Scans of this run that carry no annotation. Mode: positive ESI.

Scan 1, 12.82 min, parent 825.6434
```text
525.374 867
526.378 203
825.639 1000
```

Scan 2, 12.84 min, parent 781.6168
```text
481.348 1000
482.352 229
556.405 57
781.614 729
```

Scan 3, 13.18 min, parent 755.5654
```text
527.353 16
528.358 6
555.386 16
755.562 1000
```

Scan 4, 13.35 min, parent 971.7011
```text
56.906 11
83.917 11
96.115 10
227.202 10
260.803 10
290.848 10
331.375 10
336.928 10
382.369 10
395.709 11
468.775 10
599.864 11
963.171 11
971.696 1000
```

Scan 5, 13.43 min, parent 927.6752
```text
101.020 8
170.167 7
196.931 8
227.202 7
283.263 9
428.082 8
483.202 9
591.346 8
756.481 8
927.671 1000
```

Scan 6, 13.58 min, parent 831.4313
```text
167.055 21
239.095 30
270.985 187
273.180 95
288.997 34
299.061 33
321.179 123
329.027 117
355.068 46
555.219 1000
556.223 203
603.219 606
604.223 156
831.427 648
```

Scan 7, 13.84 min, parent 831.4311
```text
230.993 27
270.985 201
273.179 94
285.243 39
286.246 42
288.996 55
321.179 146
329.026 122
501.278 33
555.219 1000
556.218 29
583.244 30
603.218 682
831.426 645
```

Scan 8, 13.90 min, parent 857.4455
```text
270.985 125
273.179 53
288.998 21
329.028 78
347.194 109
555.219 1000
556.222 26
581.225 24
629.234 204
857.443 376
```

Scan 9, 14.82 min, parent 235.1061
```text
111.053 183
151.038 482
161.095 28
161.132 23
175.074 41
175.111 30
179.106 30
189.089 26
189.126 32
207.052 35
207.101 26
217.084 34
217.122 59
235.105 1000
```

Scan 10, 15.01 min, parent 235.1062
```text
111.053 177
151.038 492
161.096 34
175.074 48
175.111 60
179.106 26
189.090 46
189.128 29
207.053 26
207.101 26
217.085 52
217.121 74
217.159 23
235.106 1000
```

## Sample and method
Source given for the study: environmental samples
Acquired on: LTQ Orbitrap Elite
Method: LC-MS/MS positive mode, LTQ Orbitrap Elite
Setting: pier ocean water
Extract: PPL solid-phase extraction
Material: seawater or river water
Site: Imperial Beach
Latitude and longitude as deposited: 32.58 N, 117.14 W
Data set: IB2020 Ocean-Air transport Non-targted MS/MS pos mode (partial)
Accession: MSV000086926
